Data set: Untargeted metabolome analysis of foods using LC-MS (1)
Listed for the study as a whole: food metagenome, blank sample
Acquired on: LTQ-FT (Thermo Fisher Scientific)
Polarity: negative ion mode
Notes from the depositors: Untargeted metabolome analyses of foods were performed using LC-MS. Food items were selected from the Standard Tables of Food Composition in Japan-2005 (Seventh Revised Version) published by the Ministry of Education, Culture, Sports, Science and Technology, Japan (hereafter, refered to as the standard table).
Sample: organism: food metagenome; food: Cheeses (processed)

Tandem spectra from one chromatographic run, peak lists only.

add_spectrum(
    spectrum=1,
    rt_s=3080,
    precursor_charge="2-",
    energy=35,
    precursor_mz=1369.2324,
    ions=[(1967.183,4),(1347.780,4),(1347.122,100),(1325.148,30)]
)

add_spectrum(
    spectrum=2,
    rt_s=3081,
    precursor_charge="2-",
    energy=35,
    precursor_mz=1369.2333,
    ions=[(1347.531,100),(1325.544,30)]
)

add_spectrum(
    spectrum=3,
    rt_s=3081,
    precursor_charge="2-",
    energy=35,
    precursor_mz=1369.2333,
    ions=[(1347.162,100),(1325.158,25)]
)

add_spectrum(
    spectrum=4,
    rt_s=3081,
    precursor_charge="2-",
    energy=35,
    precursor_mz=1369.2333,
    ions=[(1347.844,100),(1325.937,29)]
)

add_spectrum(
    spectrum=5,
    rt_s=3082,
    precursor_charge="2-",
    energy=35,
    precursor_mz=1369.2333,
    ions=[(1348.240,100),(1326.292,31)]
)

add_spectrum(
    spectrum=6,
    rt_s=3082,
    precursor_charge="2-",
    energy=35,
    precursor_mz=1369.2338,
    ions=[(1347.785,4),(1347.147,100),(1325.185,29)]
)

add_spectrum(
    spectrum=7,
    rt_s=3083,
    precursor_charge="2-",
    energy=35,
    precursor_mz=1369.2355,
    ions=[(1979.370,3),(1347.576,100),(1325.629,32)]
)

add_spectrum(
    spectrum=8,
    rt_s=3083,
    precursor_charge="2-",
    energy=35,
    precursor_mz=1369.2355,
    ions=[(1347.176,100),(1325.216,25),(1232.148,2),(1126.128,2)]
)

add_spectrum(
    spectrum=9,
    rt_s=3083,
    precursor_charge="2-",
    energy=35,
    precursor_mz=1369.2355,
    ions=[(1347.862,100),(1325.924,30)]
)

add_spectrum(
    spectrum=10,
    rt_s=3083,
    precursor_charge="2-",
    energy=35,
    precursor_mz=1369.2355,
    ions=[(1348.281,100),(1326.299,32)]
)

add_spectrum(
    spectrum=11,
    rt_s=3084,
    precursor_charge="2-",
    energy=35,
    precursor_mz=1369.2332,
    ions=[(1347.816,100),(1325.895,31)]
)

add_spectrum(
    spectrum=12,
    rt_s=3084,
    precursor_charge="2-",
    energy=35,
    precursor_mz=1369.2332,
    ions=[(1348.235,100),(1326.302,30)]
)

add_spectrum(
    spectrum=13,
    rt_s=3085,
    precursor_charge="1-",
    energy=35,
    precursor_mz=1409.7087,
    ions=[(1391.592,76),(1379.704,82),(1373.653,24),(1361.571,91),(1280.657,6),(1276.622,11),(1264.621,100),(1262.684,4),(1258.797,4),(1246.705,4),(1193.670,5),(1158.686,5),(1148.491,4),(836.459,4)]
)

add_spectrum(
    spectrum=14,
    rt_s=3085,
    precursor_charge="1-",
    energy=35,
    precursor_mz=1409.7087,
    ions=[(1392.671,83),(1391.611,48),(1380.714,73),(1379.638,40),(1374.724,19),(1373.686,15),(1362.646,99),(1361.616,54),(1277.740,9),(1276.618,8),(1265.740,100),(1264.760,54),(1263.949,6),(1166.572,6)]
)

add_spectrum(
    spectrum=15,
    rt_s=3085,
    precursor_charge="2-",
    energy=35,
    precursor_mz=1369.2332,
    ions=[(1348.745,100),(1326.814,29)]
)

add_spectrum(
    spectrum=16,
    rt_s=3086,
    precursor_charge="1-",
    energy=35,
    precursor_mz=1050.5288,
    ions=[(1032.479,100),(988.588,5),(885.383,19),(841.527,7),(803.377,2),(733.399,15),(715.510,5),(675.484,3),(674.447,19),(656.390,4),(489.380,9),(430.439,2),(374.260,14)]
)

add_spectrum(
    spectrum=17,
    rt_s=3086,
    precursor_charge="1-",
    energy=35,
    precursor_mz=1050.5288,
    ions=[(1033.512,98),(1032.528,100),(989.572,6),(988.547,5),(886.428,16),(885.432,21),(841.497,7),(804.576,5),(734.420,12),(733.463,19),(675.476,17),(674.464,21),(489.355,11),(374.227,20)]
)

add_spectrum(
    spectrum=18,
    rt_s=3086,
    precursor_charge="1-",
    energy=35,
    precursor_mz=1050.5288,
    ions=[(1034.531,44),(1033.482,100),(989.496,5),(886.500,20),(885.661,6),(842.525,6),(734.444,13),(733.432,7),(676.431,6),(675.420,15),(674.371,6),(489.324,5),(375.196,8),(374.271,12)]
)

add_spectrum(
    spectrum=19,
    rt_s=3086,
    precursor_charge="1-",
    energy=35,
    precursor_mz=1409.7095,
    ions=[(1391.623,74),(1379.679,77),(1373.809,18),(1361.590,98),(1280.626,7),(1276.701,12),(1264.605,100),(1211.702,4),(1193.649,5),(1192.834,3),(1165.504,3),(1158.598,4),(1150.656,5),(1148.622,6)]
)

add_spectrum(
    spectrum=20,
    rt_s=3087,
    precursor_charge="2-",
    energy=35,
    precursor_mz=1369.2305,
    ions=[(1348.740,100),(1326.790,30)]
)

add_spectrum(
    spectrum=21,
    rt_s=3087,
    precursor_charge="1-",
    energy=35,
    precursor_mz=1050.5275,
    ions=[(1032.469,100),(988.641,6),(885.442,16),(841.473,8),(804.399,3),(768.546,2),(733.462,16),(715.409,3),(675.325,3),(674.411,18),(656.442,3),(560.373,2),(489.261,8),(374.251,14)]
)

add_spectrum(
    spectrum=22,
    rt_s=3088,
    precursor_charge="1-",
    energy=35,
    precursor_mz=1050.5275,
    ions=[(1033.519,72),(1032.481,100),(989.602,4),(988.594,5),(886.442,12),(885.431,21),(841.470,7),(734.573,10),(733.464,21),(675.462,11),(674.445,26),(489.267,13),(375.316,5),(374.184,20)]
)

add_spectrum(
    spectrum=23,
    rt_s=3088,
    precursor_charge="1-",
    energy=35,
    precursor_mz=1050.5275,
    ions=[(1034.532,37),(1033.531,100),(989.651,5),(887.452,5),(886.461,17),(842.522,5),(734.456,12),(733.553,7),(676.529,5),(675.438,16),(674.389,7),(490.414,5),(375.314,7),(374.232,10)]
)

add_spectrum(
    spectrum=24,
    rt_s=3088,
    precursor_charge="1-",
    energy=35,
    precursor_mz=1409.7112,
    ions=[(1391.630,76),(1379.697,77),(1373.617,17),(1361.585,100),(1280.685,6),(1276.575,11),(1264.617,96),(1258.482,3),(1211.615,3),(1193.569,4),(1165.554,6),(1158.625,4),(1148.583,6),(836.510,3)]
)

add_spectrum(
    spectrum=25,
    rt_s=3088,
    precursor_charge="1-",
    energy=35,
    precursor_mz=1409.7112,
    ions=[(1392.623,47),(1391.584,87),(1380.636,45),(1379.657,73),(1374.691,14),(1373.608,23),(1362.604,52),(1361.628,100),(1280.547,9),(1277.589,7),(1276.644,13),(1265.724,58),(1264.695,85),(1148.631,6)]
)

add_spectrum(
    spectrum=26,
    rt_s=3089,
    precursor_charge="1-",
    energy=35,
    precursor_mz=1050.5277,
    ions=[(1032.509,100),(988.581,6),(885.411,18),(841.536,8),(804.574,2),(803.548,3),(733.478,14),(715.434,4),(675.391,3),(674.442,19),(489.338,10),(374.305,14)]
)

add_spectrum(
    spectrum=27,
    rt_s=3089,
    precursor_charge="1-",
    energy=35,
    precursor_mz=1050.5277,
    ions=[(1033.529,66),(1032.478,100),(988.560,4),(886.426,8),(885.443,21),(842.533,5),(841.490,8),(804.446,4),(734.473,6),(733.431,19),(675.455,10),(674.411,20),(489.272,13),(374.177,18)]
)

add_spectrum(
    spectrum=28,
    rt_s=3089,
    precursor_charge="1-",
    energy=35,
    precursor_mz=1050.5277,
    ions=[(1034.522,56),(1033.550,100),(989.586,5),(887.531,8),(886.497,17),(885.644,6),(842.522,5),(734.449,16),(733.566,8),(676.457,8),(675.422,16),(674.358,8),(375.279,8),(374.236,12)]
)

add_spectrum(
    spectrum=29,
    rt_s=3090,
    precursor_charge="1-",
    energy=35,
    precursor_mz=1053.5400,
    ions=[(1035.507,33),(1034.479,100),(990.493,4),(887.454,16),(886.600,7),(843.462,6),(735.462,9),(734.500,7),(676.446,11),(675.457,9),(674.753,4),(490.339,4),(375.303,7),(374.243,6)]
)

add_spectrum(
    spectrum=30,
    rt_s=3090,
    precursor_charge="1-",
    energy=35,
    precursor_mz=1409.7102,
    ions=[(1392.630,69),(1391.577,85),(1380.663,68),(1379.630,91),(1374.597,18),(1373.564,22),(1362.605,92),(1361.567,92),(1281.652,6),(1280.714,8),(1277.715,12),(1276.598,14),(1265.715,71),(1264.658,100)]
)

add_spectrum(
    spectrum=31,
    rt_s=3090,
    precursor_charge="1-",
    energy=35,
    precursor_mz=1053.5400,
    ions=[(1035.535,40),(1034.517,100),(887.461,17),(886.654,6),(735.448,10),(734.457,7),(677.435,4),(676.427,12),(675.449,8),(674.456,4),(490.365,4),(376.325,4),(375.241,7),(374.247,9)]
)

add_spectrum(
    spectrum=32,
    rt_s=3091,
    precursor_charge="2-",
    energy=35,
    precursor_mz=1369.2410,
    ions=[(1348.711,100),(1326.771,29)]
)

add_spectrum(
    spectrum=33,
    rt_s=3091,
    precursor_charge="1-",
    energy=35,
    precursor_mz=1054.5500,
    ions=[(1036.600,100),(1035.577,84),(1034.904,11),(889.562,12),(888.547,13),(887.784,9),(736.533,14),(735.509,13),(677.499,11),(676.476,11),(675.417,9),(376.199,8),(375.296,9),(374.354,10)]
)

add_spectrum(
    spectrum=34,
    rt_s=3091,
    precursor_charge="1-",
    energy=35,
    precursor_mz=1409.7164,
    ions=[(1393.693,32),(1392.653,83),(1381.639,37),(1380.628,71),(1375.652,9),(1374.535,23),(1363.611,37),(1362.560,100),(1281.662,8),(1277.602,16),(1266.649,32),(1265.678,89),(1264.844,16),(1194.626,5)]
)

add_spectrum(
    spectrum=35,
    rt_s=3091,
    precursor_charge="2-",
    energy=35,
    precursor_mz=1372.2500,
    ions=[(1349.573,100),(1327.552,34)]
)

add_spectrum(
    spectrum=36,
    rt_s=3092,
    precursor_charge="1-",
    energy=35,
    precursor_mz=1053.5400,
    ions=[(1035.494,41),(1034.476,100),(990.578,4),(888.557,5),(887.502,18),(886.474,6),(843.536,6),(735.473,11),(734.451,6),(676.456,12),(675.490,9),(490.390,4),(375.269,8),(374.205,7)]
)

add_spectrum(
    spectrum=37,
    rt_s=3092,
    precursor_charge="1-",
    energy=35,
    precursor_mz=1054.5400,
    ions=[(1036.454,100),(992.630,5),(889.508,9),(888.468,8),(887.514,5),(737.416,4),(736.528,5),(735.594,8),(677.453,5),(676.625,7),(491.375,6),(376.370,6),(375.182,4),(374.292,4)]
)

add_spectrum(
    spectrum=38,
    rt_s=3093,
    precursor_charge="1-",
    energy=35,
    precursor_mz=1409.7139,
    ions=[(1393.713,19),(1392.587,86),(1381.749,20),(1380.661,70),(1375.656,6),(1374.594,17),(1363.654,23),(1362.625,97),(1330.691,5),(1281.576,6),(1278.682,5),(1277.732,8),(1266.616,25),(1265.566,100)]
)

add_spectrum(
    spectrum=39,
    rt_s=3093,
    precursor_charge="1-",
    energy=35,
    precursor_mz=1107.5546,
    ions=[(1089.503,100),(1085.561,2),(1045.505,4),(942.578,20),(898.600,10),(804.574,3),(789.277,3),(733.452,12),(732.563,4),(731.423,18),(715.400,3),(694.514,11),(489.337,5),(374.208,9)]
)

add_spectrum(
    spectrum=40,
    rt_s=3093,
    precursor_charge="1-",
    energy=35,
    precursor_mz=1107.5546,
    ions=[(1090.555,67),(1089.574,100),(943.447,16),(942.478,29),(899.548,5),(898.524,7),(734.540,9),(733.477,19),(732.406,13),(731.491,21),(715.426,4),(694.533,17),(489.335,7),(374.259,12)]
)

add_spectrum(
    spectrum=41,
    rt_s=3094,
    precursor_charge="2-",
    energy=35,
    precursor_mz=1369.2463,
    ions=[(1989.488,5),(1983.736,100),(1982.205,3),(1976.336,11),(1839.124,5),(1838.440,9),(1810.486,6),(1347.081,93),(1346.128,4),(1325.339,63),(1236.816,23),(1219.278,3),(882.350,4),(518.385,6)]
)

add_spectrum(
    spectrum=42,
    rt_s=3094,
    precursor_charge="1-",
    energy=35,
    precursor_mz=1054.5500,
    ions=[(1036.576,100),(1035.714,86),(1034.930,14),(889.431,14),(888.500,14),(887.656,7),(737.441,8),(736.377,10),(735.463,9),(734.539,7),(677.454,14),(676.432,10),(375.378,10),(374.285,7)]
)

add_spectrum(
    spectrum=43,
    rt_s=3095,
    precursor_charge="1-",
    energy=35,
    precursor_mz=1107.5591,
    ions=[(1089.493,100),(1045.574,6),(942.476,22),(898.577,9),(860.468,3),(804.566,4),(789.384,3),(733.445,13),(732.585,5),(731.474,21),(713.558,3),(694.587,6),(489.327,6),(374.231,8)]
)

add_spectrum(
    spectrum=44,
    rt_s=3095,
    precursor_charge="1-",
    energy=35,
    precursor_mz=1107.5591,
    ions=[(1090.601,72),(1089.548,100),(943.472,13),(942.464,28),(903.563,5),(899.540,5),(898.532,10),(734.420,7),(733.406,19),(732.463,15),(731.431,20),(694.590,11),(489.426,7),(374.248,11)]
)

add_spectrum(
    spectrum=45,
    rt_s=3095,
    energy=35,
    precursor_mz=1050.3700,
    ions=[(1032.494,100),(988.569,5),(885.413,14),(841.541,7),(804.502,2),(768.243,2),(733.380,17),(715.382,4),(675.503,2),(674.394,17),(656.304,2),(489.314,8),(374.178,15),(357.316,2)]
)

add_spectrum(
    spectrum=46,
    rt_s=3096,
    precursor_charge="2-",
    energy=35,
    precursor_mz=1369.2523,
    ions=[(1986.094,3),(1347.183,100),(1325.259,31)]
)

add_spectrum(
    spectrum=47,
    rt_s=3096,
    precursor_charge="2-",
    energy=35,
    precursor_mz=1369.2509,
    ions=[(1348.196,2),(1347.588,100),(1325.630,32)]
)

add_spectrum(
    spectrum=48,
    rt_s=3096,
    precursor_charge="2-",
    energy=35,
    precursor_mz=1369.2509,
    ions=[(1992.740,4),(1969.943,100),(1346.812,9),(1325.087,2)]
)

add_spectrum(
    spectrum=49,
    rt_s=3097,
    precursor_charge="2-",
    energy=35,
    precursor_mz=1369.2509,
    ions=[(1347.831,100),(1325.832,31)]
)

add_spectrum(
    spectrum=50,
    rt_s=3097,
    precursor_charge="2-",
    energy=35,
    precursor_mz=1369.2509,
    ions=[(1348.405,100),(1326.531,27),(1325.768,2)]
)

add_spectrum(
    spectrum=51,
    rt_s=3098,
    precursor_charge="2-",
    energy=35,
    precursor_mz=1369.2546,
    ions=[(1347.190,100),(1325.246,34)]
)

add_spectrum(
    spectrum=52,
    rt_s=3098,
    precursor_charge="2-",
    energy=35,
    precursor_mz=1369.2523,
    ions=[(1347.497,100),(1346.860,5),(1325.543,28)]
)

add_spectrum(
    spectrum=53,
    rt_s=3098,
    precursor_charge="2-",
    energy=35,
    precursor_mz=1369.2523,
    ions=[(1347.116,100),(1325.187,34)]
)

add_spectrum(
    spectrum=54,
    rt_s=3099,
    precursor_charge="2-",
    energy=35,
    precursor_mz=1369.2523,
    ions=[(1347.790,100),(1325.892,29)]
)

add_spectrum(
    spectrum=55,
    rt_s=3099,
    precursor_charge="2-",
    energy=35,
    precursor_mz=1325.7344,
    ions=[(1303.635,100),(1282.277,3),(1281.650,31)]
)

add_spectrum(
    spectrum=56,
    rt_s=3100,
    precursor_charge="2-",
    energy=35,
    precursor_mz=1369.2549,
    ions=[(1347.158,100),(1325.219,32)]
)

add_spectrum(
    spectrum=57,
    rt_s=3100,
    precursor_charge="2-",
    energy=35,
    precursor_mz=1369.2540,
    ions=[(1347.558,100),(1325.596,30)]
)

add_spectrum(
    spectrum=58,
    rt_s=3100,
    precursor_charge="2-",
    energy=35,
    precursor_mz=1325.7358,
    ions=[(1303.683,100),(1281.725,35)]
)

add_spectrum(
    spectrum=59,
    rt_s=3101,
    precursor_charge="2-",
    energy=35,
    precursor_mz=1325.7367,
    ions=[(1997.122,8),(1304.085,100),(1282.092,36)]
)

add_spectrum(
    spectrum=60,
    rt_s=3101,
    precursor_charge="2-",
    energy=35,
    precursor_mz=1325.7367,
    ions=[(1507.092,3),(1449.860,3),(1363.556,2),(1310.862,13),(1310.214,11),(1303.849,7),(1303.192,3),(1301.797,3),(1225.548,7),(1112.712,3),(1104.297,100),(1095.452,9),(1074.270,2),(925.051,2)]
)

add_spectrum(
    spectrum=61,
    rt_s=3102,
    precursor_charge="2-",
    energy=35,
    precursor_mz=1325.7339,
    ions=[(1303.681,100),(1281.732,32)]
)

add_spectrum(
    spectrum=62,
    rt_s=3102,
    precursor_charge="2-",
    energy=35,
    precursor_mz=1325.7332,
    ions=[(1303.969,100),(1282.025,35)]
)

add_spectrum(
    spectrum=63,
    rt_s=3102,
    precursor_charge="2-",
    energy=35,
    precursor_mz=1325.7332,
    ions=[(1310.764,3),(1303.631,100),(1281.670,38),(1225.647,2),(1126.195,3),(1104.525,20)]
)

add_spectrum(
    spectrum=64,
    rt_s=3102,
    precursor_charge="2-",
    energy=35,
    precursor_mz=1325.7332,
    ions=[(1304.478,100),(1282.545,33)]
)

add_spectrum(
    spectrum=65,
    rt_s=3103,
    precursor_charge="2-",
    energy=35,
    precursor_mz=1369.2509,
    ions=[(1347.847,100),(1325.912,31)]
)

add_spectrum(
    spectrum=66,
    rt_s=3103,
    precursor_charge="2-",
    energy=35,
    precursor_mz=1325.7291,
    ions=[(1304.076,100),(1282.112,33)]
)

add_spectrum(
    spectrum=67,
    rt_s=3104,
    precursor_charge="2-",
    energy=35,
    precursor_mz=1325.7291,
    ions=[(1303.628,100),(1281.677,41)]
)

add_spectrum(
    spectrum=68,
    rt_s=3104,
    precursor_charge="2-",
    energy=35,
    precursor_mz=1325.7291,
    ions=[(1304.463,100),(1303.853,4),(1282.477,34)]
)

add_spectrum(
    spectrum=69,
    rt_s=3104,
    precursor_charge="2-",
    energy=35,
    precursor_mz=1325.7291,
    ions=[(1304.756,100),(1282.806,32)]
)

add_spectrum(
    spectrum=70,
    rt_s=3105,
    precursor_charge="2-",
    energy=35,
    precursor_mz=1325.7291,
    ions=[(1305.227,100),(1283.283,31)]
)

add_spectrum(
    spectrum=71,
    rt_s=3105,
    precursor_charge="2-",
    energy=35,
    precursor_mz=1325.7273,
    ions=[(1304.348,100),(1282.411,30)]
)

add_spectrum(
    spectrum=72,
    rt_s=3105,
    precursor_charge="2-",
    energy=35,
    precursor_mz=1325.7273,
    ions=[(1304.764,100),(1282.782,30)]
)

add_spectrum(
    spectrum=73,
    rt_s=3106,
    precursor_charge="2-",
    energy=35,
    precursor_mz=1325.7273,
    ions=[(1305.222,100),(1283.280,32)]
)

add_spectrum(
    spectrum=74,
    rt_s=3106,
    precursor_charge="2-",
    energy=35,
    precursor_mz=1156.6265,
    ions=[(1134.732,100),(1112.804,47)]
)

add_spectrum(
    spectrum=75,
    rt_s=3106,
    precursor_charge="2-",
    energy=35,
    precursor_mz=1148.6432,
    ions=[(1945.321,5),(1131.571,7),(1130.733,34),(1126.392,11),(1121.776,3),(1118.432,3),(1112.330,5),(1108.610,4),(1104.670,6),(1100.528,5),(1053.099,5),(1051.402,5),(1050.547,100),(888.664,4)]
)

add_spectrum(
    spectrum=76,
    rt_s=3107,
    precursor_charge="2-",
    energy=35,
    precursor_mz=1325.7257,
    ions=[(1304.747,100),(1282.803,30)]
)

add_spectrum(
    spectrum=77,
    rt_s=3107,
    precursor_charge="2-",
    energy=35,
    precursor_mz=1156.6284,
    ions=[(1134.733,100),(1112.853,49)]
)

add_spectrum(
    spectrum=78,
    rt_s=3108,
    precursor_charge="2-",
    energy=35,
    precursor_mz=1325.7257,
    ions=[(1305.221,100),(1283.301,33)]
)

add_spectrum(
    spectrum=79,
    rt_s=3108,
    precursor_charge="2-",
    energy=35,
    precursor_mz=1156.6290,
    ions=[(1981.244,31),(1139.068,9),(1137.524,22),(1134.606,100),(1112.615,56),(788.711,6),(747.580,10),(662.747,3)]
)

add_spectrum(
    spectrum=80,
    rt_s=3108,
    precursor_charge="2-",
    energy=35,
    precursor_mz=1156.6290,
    ions=[(1134.884,100),(1113.229,25),(1112.602,16)]
)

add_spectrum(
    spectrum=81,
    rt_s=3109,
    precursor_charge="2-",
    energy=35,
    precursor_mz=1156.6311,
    ions=[(1134.747,100),(1112.814,47)]
)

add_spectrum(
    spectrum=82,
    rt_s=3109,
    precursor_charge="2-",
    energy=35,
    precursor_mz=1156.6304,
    ions=[(1982.999,10),(1134.926,100),(1113.316,27),(1112.638,15)]
)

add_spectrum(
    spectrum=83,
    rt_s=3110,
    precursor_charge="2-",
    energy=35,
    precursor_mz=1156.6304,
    ions=[(1134.532,100),(1112.602,50)]
)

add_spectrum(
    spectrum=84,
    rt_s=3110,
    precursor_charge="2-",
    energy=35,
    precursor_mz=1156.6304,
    ions=[(1135.282,100),(1113.322,37)]
)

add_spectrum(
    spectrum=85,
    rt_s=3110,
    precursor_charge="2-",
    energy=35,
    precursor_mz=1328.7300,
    ions=[(1973.899,3),(1305.743,100),(1283.765,33)]
)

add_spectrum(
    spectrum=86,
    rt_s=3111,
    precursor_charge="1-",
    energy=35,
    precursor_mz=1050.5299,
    ions=[(1032.479,100),(988.675,7),(885.343,19),(841.538,6),(804.545,3),(768.555,3),(733.376,18),(715.445,5),(675.436,3),(674.428,21),(656.602,2),(489.344,9),(374.195,13)]
)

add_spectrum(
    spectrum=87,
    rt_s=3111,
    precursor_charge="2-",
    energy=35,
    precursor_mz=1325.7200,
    ions=[(1303.687,100),(1281.682,38)]
)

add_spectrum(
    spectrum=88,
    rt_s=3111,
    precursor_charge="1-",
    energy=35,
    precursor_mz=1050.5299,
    ions=[(1033.553,72),(1032.572,100),(989.676,4),(988.557,5),(886.550,13),(885.434,20),(842.553,5),(841.519,8),(734.480,9),(733.478,18),(675.482,13),(674.446,22),(489.406,11),(374.203,19)]
)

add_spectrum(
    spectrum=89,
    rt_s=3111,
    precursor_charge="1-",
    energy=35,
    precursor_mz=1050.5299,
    ions=[(1034.607,33),(1033.510,100),(989.564,5),(887.557,4),(886.497,17),(842.566,6),(734.438,13),(733.462,5),(676.455,4),(675.445,14),(674.468,6),(489.341,5),(375.288,5),(374.260,10)]
)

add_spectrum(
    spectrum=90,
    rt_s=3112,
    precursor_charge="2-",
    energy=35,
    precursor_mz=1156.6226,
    ions=[(1134.550,100),(1112.652,55)]
)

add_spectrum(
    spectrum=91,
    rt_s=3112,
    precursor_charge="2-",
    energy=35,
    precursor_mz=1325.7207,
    ions=[(1303.685,100),(1281.763,35)]
)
